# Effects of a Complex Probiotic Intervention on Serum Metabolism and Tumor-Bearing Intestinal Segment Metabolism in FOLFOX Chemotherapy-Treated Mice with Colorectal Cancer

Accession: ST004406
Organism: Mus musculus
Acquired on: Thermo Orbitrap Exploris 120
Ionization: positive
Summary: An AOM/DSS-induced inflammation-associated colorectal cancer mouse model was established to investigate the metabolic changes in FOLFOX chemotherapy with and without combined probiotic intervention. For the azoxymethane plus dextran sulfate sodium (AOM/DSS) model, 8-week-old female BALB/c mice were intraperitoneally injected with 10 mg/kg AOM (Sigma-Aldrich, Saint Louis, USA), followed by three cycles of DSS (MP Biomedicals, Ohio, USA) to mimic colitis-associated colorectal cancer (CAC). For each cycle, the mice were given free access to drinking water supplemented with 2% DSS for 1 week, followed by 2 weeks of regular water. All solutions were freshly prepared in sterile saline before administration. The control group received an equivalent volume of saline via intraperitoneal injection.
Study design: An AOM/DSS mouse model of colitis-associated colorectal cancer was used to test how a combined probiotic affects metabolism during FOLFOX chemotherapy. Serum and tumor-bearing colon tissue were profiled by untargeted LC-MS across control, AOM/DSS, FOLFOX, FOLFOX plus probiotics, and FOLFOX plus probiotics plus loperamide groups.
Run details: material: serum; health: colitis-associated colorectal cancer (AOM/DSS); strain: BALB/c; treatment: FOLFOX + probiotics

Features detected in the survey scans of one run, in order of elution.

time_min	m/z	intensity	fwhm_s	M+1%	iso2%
0.61	728.562	1.1e6	9	-	-
0.61	193.098	1.1e6	4	-	-
0.61	88.503	1.0e6	3	-	-
0.61	716.558	9.8e5	5	-	-
0.61	193.227	5.8e5	4	-	-
0.62	764.524	3.2e6	5	24	-
0.62	81.731	1.8e6	4	-	-
0.62	564.360	1.8e6	7	-	-
0.62	730.575	1.7e6	7	-	-
0.62	726.540	1.3e6	5	-	-
0.62	190.019	1.2e6	3	-	-
0.62	84.844	1.1e6	3	-	-
0.62	189.894	9.9e5	5	-	-
0.62	700.527	9.8e5	5	-	-
0.62	652.408	9.0e5	7	-	-
0.62	190.399	5.0e5	4	-	-
0.63	720.554	2.3e6	3	-	-
0.63	768.551	2.1e6	8	-	-
0.63	720.589	2.0e6	5	-	-
0.63	718.574	1.8e6	8	-	-
0.63	740.518	1.3e6	5	-	-
0.63	81.395	1.0e6	3	-	-
0.63	828.613	9.3e5	6	-	-
0.63	82.729	6.3e5	3	-	-
0.64	707.545	1.5e6	3	-	-
0.65	716.524	2.7e6	5	41	-
0.65	86.096	2.2e6	5	-	-
0.65	750.603	2.1e6	4	-	-
0.65	774.563	1.4e6	11	-	-
0.65	428.777	9.9e5	3	-	-
0.65	454.352	8.4e5	2	-	-
0.65	270.315	6.2e5	3	-	-
0.65	450.805	4.8e5	3	-	-
0.65	272.295	3.3e5	5	-	-
0.67	529.530	2.1e6	3	-	-
0.67	573.555	1.6e6	3	45	-
0.67	266.186	1.1e6	4	-	-
0.67	823.604	8.3e5	5	-	-
0.67	816.610	7.2e5	4	-	-
0.67	840.651	6.4e5	3	31	-
0.67	780.589	6.2e5	9	64	-
0.67	412.778	5.0e5	5	-	-
0.67	366.337	4.7e5	5	-	-
0.67	453.210	4.5e5	3	-	-
0.67	97.076	4.5e5	29	-	-
0.67	740.465	3.9e5	4	-	-
0.67	497.235	3.6e5	3	-	-
0.68	802.592	3.3e6	6	56	-
0.68	701.558	3.0e6	8	41	-
0.68	866.625	1.8e6	5	60	-
0.68	689.558	1.4e6	7	-	-
0.68	241.093	1.4e6	4	-	-
0.68	78.175	1.2e6	5	-	-
0.68	826.598	1.1e6	5	67	-
0.68	617.584	9.8e5	3	-	-
0.68	258.279	9.0e5	3	-	-
0.68	310.222	6.7e5	3	-	-
0.68	320.295	6.6e5	4	-	-
0.68	675.546	6.2e5	7	61	-
0.68	870.654	6.0e5	5	68	-
0.68	426.322	5.1e5	3	-	-
0.68	78.287	4.7e5	6	-	-
0.68	839.636	4.3e5	3	-	-
0.68	428.338	4.1e5	3	-	-
0.68	146.060	4.0e5	28	-	-
0.68	99.055	3.7e5	36	-	-
0.68	820.627	3.7e5	3	-	-
0.68	477.310	3.3e5	5	-	-
0.68	825.618	3.1e5	4	-	-
0.68	162.055	2.3e5	11	-	-
0.68	609.387	2.0e5	5	-	-
0.69	274.274	2.3e6	5	22	-
0.69	212.118	2.1e6	4	19	-
0.69	842.625	1.6e6	5	45	13
0.69	753.559	8.4e5	6	-	-
0.69	242.284	7.0e5	3	-	-
0.69	836.549	6.1e5	5	62	-
0.69	72.081	4.8e5	34	-	-
0.69	848.559	4.5e5	11	48	-
0.69	845.531	4.3e5	18	-	-
0.69	830.626	3.9e5	3	-	-
0.69	661.607	3.9e5	5	-	-
0.69	242.077	3.7e5	3	-	-
0.69	286.310	3.5e5	5	-	-
0.69	172.040	3.2e5	4	-	-
0.69	111.092	2.9e5	11	-	-
0.69	774.636	2.8e5	7	-	-
0.69	132.048	2.7e5	3	-	-
0.69	433.284	2.3e5	11	-	-
0.69	159.008	2.3e5	5	-	-
0.69	90.037	1.8e5	3	-	-
0.69	89.178	1.5e5	3	-	-
0.70	795.571	7.4e5	7	-	-
0.70	75.100	7.3e5	38	-	-
0.70	244.263	5.7e5	5	-	-
0.70	400.306	5.5e5	3	-	-
0.70	99.092	5.4e5	27	-	-
0.70	421.259	2.9e5	7	-	-
0.70	864.573	2.5e5	4	-	-
0.70	736.435	2.0e5	3	-	-
